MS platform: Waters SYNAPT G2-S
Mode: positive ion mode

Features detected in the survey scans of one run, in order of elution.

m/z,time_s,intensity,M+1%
522.595,192,3.3e2,-
306.305,192,2.9e2,-
360.337,192,1.9e2,-
403.410,192,1.9e2,-
139.914,192,1.7e2,-
333.057,193,2.2e2,-
144.927,193,2.2e2,-
305.157,193,2.0e2,-
333.009,193,1.8e2,-
187.126,193,1.8e2,-
360.386,193,1.8e2,-
149.024,193,1.7e2,-
148.133,194,3.7e2,-
615.402,194,3.0e2,-
530.526,194,3.0e2,-
321.128,194,2.7e2,-
125.107,194,2.2e2,-
726.225,194,1.9e2,-
542.556,194,1.7e2,-
488.508,196,3.0e2,-
638.306,196,2.0e2,-
782.143,197,4.2e2,-
116.106,197,3.5e2,-
104.993,197,2.7e2,-
522.590,197,2.5e2,-
356.069,197,2.1e2,-
836.222,199,3.4e2,-
591.381,201,1.8e2,-
429.091,202,1.7e2,-
280.097,203,2.1e2,-
230.141,204,1.8e2,-
217.103,205,3.6e2,-
409.182,205,2.1e2,-
615.397,206,3.6e2,-
762.226,206,2.8e2,-
148.087,207,2.0e2,-
528.514,208,2.9e2,-
408.361,208,2.7e2,-
312.363,209,2.0e2,-
174.090,209,1.9e2,-
165.113,212,2.2e2,-
344.982,212,2.1e2,-
213.112,212,1.7e2,-
332.983,213,1.9e2,-
802.229,214,2.5e2,-
538.160,214,2.1e2,-
402.407,215,4.6e2,-
688.203,215,4.1e2,-
310.200,215,1.7e2,-
488.507,216,3.2e2,-
389.398,216,3.1e2,-
502.496,216,2.3e2,-
543.566,217,1.9e2,-
143.030,217,1.7e2,-
176.874,218,3.0e2,-
472.448,218,3.0e2,-
243.101,219,5.2e2,-
460.478,219,4.0e2,-
542.565,219,3.1e2,-
230.138,219,2.8e2,-
408.359,219,2.1e2,-
453.206,219,2.0e2,-
361.046,219,1.7e2,-
368.422,220,3.7e2,-
242.281,220,2.7e2,-
638.299,220,2.4e2,-
403.410,220,2.0e2,-
474.465,221,4.6e2,-
226.180,221,3.6e2,-
500.480,221,3.1e2,-
346.309,221,2.5e2,-
415.035,221,2.3e2,-
217.106,221,2.3e2,-
375.214,221,2.1e2,-
616.403,221,2.1e2,-
763.222,221,2.0e2,-
360.958,222,4.7e2,-
376.355,222,3.3e2,-
613.384,222,2.8e2,-
240.231,223,2.7e2,-
124.024,224,4.4e2,-
430.437,224,2.4e2,-
233.077,224,2.0e2,-
269.021,224,1.9e2,-
707.130,225,4.3e2,-
389.395,225,4.2e2,-
335.338,225,4.1e2,-
528.510,225,3.4e2,-
348.324,225,3.3e2,-
129.102,225,2.5e2,-
689.194,225,2.3e2,-
429.087,225,1.8e2,-
333.016,225,1.7e2,-
321.129,226,3.1e2,-
763.209,226,2.5e2,-
571.593,226,2.3e2,-
194.153,228,4.5e2,-
783.136,228,1.9e2,-
394.439,228,1.9e2,-
802.230,229,2.9e2,-
278.953,229,2.8e2,-
365.154,229,2.3e2,-
338.967,229,2.0e2,-
171.148,231,5.2e2,-
174.090,231,2.0e2,-
440.173,232,2.4e2,-
373.183,233,2.0e2,-
285.334,234,5.1e2,-
332.353,234,2.5e2,-
375.212,234,2.0e2,-
531.530,234,1.8e2,-
126.091,235,5.3e2,-
335.344,235,3.0e2,-
637.301,235,2.5e2,-
209.174,235,2.0e2,-
356.070,235,1.7e2,-
176.164,236,4.4e2,-
780.138,236,4.0e2,46
762.203,236,3.3e2,-
615.406,236,3.3e2,-
762.223,236,3.0e2,-
803.242,236,2.9e2,-
591.385,237,2.6e2,-
112.112,237,1.9e2,-
132.102,238,2.2e2,-
294.928,238,2.2e2,-
356.067,238,1.8e2,-
150.077,239,5.3e2,-
836.224,239,4.8e2,-
707.121,239,3.0e2,-
783.149,239,1.8e2,-
212.236,240,4.7e2,-
111.091,240,3.6e2,-
801.252,241,4.3e2,-
537.163,241,3.0e2,-
418.238,241,2.0e2,-
374.377,242,2.0e2,-
663.452,242,1.8e2,-
144.927,244,2.7e2,-
365.156,244,2.5e2,-
277.105,245,2.8e2,-
522.595,245,2.5e2,-
209.172,245,2.4e2,-
165.112,245,1.8e2,-
635.405,245,1.7e2,-
360.957,246,4.9e2,-
217.103,246,2.7e2,-
785.225,246,1.9e2,-
188.175,246,1.7e2,-
170.128,247,3.8e2,-
280.095,247,2.8e2,-
453.208,247,2.1e2,-
392.244,249,2.2e2,-
327.381,249,2.1e2,-
413.263,249,1.8e2,-
133.063,250,3.9e2,-
706.122,250,2.1e2,-
488.512,251,2.3e2,-
537.160,251,1.7e2,-
102.055,252,3.1e2,-
321.131,252,2.1e2,-
242.281,253,3.0e2,-
344.983,255,3.7e2,-
782.138,255,2.9e2,-
104.992,257,4.2e2,-
528.512,257,2.6e2,-
613.385,257,2.2e2,-
368.422,257,1.8e2,-
638.296,258,2.1e2,-
415.033,258,1.9e2,-
183.192,258,1.8e2,-
516.534,260,3.0e2,-
837.231,260,2.1e2,-
423.197,261,3.5e2,-
418.241,261,2.4e2,-
707.130,262,3.2e2,-
536.166,262,2.7e2,-
762.200,263,1.9e2,-
338.966,264,3.6e2,-
528.508,264,3.1e2,-
802.254,264,2.3e2,-
114.893,264,2.0e2,-
112.112,265,3.0e2,-
299.111,265,2.4e2,-
803.242,265,2.0e2,-
202.118,266,2.5e2,-
835.248,267,3.9e2,-
315.083,267,1.8e2,-
240.229,268,2.0e2,-
786.227,268,1.9e2,-
787.222,268,1.8e2,-
256.963,269,4.5e2,-
262.980,269,4.4e2,-
431.095,269,4.3e2,-
430.440,269,1.8e2,-
360.335,270,1.9e2,-
724.334,270,1.8e2,-
366.410,270,1.7e2,-
281.049,271,3.7e2,-
348.324,271,2.9e2,-
306.307,271,2.8e2,-
502.497,271,2.0e2,-
530.520,272,2.5e2,-
616.398,272,2.5e2,-
429.239,272,2.0e2,-
312.363,272,1.8e2,-
689.195,273,2.6e2,-
226.179,273,2.6e2,-
199.179,273,2.1e2,-
355.067,274,3.4e2,-
763.216,274,3.2e2,-
408.362,274,2.8e2,-
129.102,274,2.0e2,-
144.927,276,2.8e2,-
389.396,276,2.4e2,-
531.530,276,1.8e2,-
120.966,276,1.7e2,-
209.153,277,1.8e2,-
363.371,278,2.6e2,-
537.161,278,2.0e2,-
321.129,279,2.5e2,-
375.213,279,2.3e2,-
837.241,279,2.2e2,-
401.119,279,2.1e2,-
112.896,280,5.0e2,-
114.893,280,2.0e2,-
836.219,280,1.9e2,-
292.874,280,1.8e2,-
318.917,281,4.5e2,-
552.805,281,4.3e2,-
300.946,281,3.2e2,-
353.037,281,2.3e2,-
182.057,281,2.2e2,-
551.637,281,2.1e2,-
139.915,281,2.1e2,-
381.248,282,4.8e2,-
212.851,282,2.6e2,-
454.827,282,2.2e2,-
296.927,282,2.1e2,-
281.089,283,5.3e2,-
278.952,283,4.7e2,-
707.125,283,4.5e2,65
429.239,283,3.4e2,-
409.180,283,1.9e2,-
162.899,283,1.8e2,-
378.930,284,2.9e2,-
277.104,284,2.0e2,-
460.479,285,2.8e2,-
474.464,285,2.8e2,-
440.170,285,1.9e2,-
659.227,285,1.8e2,-
835.246,286,3.4e2,-
332.926,286,2.1e2,-
315.082,288,2.6e2,-
573.191,289,1.9e2,-
189.170,290,2.1e2,-
226.179,291,3.1e2,-
705.137,291,2.9e2,-
332.940,291,1.8e2,-
124.024,292,5.3e2,-
376.932,292,4.1e2,-
132.102,292,3.9e2,-
552.629,292,1.8e2,-
423.196,293,3.5e2,-
366.408,294,3.8e2,-
612.175,294,3.3e2,-
436.940,294,2.4e2,-
401.120,294,2.2e2,-
312.362,294,2.0e2,-
516.540,295,3.6e2,-
230.139,295,3.0e2,-
247.166,295,1.9e2,-
401.215,296,2.8e2,-
158.996,296,2.2e2,-
706.137,297,3.4e2,-
335.340,297,3.1e2,-
174.112,297,2.5e2,-
638.301,297,2.4e2,-
368.422,297,2.2e2,-
762.206,297,2.1e2,-
418.241,297,1.9e2,-
165.113,298,2.3e2,-
500.476,298,1.7e2,-
159.007,300,4.7e2,-
536.167,300,2.3e2,-
782.153,301,2.1e2,-
708.133,301,1.8e2,-
528.511,302,3.1e2,-
392.249,302,1.9e2,-
550.631,303,4.4e2,-
258.279,303,3.2e2,-
294.927,303,2.4e2,-
352.214,303,1.9e2,-
146.165,304,4.7e2,-
530.524,304,3.0e2,39
659.222,304,2.0e2,-
408.359,305,1.8e2,-
638.295,306,2.4e2,-
327.378,306,1.8e2,-
420.968,306,1.7e2,-
338.965,307,3.1e2,-
551.622,307,2.9e2,-
472.450,307,2.2e2,-
341.016,307,2.2e2,-
188.175,308,2.3e2,-
376.359,308,2.0e2,-
440.174,309,2.0e2,-
688.204,309,1.8e2,-
294.172,312,2.9e2,-
361.958,312,1.9e2,-
139.123,312,1.8e2,-
230.122,312,1.7e2,-
762.216,313,5.0e2,-
802.243,313,2.9e2,-
385.147,313,1.8e2,-
180.977,314,2.5e2,-
502.496,314,2.3e2,-
229.154,314,2.2e2,-
346.308,314,2.2e2,-
306.302,315,3.9e2,-
169.132,315,3.2e2,-
537.162,315,1.8e2,-
836.245,315,1.8e2,-
522.594,316,3.2e2,-
258.277,316,2.7e2,-
516.542,316,2.5e2,-
409.181,316,1.8e2,-
705.132,317,3.8e2,-
687.187,317,3.1e2,-
181.168,317,2.1e2,-
415.034,317,1.8e2,-
112.112,318,4.8e2,-
164.994,320,4.1e2,-
285.330,320,3.4e2,-
217.104,320,3.1e2,-
763.176,320,2.9e2,-
133.023,320,2.9e2,-
837.195,320,2.3e2,-
413.262,320,2.2e2,-
359.124,320,2.2e2,-
614.951,320,2.1e2,-
305.155,320,1.9e2,-
359.237,320,1.7e2,-
474.462,320,1.7e2,-
368.948,321,2.7e2,-
332.892,321,2.4e2,-
500.479,321,2.1e2,-
530.519,321,1.9e2,-
430.437,322,2.0e2,-
802.231,322,1.9e2,-
781.150,326,4.4e2,-
802.242,326,3.0e2,-
181.170,326,2.7e2,-
269.299,327,4.0e2,-
802.251,328,2.0e2,-
724.332,329,2.5e2,-
209.153,329,2.1e2,-
422.469,330,3.3e2,-
570.590,331,2.8e2,-
614.175,331,1.9e2,-
280.095,331,1.9e2,-
612.169,331,1.8e2,-
389.392,332,3.2e2,-
810.371,332,2.0e2,-
247.165,332,1.9e2,-
779.158,333,3.3e2,-
800.254,333,3.3e2,-
294.171,333,2.0e2,-
346.342,333,1.8e2,-
315.084,333,1.8e2,-
542.562,333,1.8e2,-
460.476,334,3.9e2,-
269.303,334,3.2e2,-
837.228,334,2.7e2,-
242.283,334,2.5e2,-
440.177,334,1.7e2,-
781.146,335,3.6e2,-
360.388,335,2.3e2,-
124.024,336,1.9e2,-
148.087,337,2.1e2,-
801.243,338,4.8e2,-
194.151,338,2.9e2,-
688.185,338,2.2e2,-
269.299,339,2.9e2,-
275.105,339,2.1e2,-
226.179,339,2.1e2,-
173.077,339,1.9e2,-
542.558,339,1.8e2,-
429.238,339,1.8e2,-
149.021,341,3.2e2,-
688.204,341,2.2e2,-
779.138,342,4.5e2,-
170.128,342,2.5e2,-
724.340,342,2.1e2,-
570.596,343,2.9e2,-
474.467,343,2.4e2,-
763.205,343,1.8e2,-
612.177,346,3.9e2,63
487.154,346,1.9e2,-
408.359,346,1.8e2,-
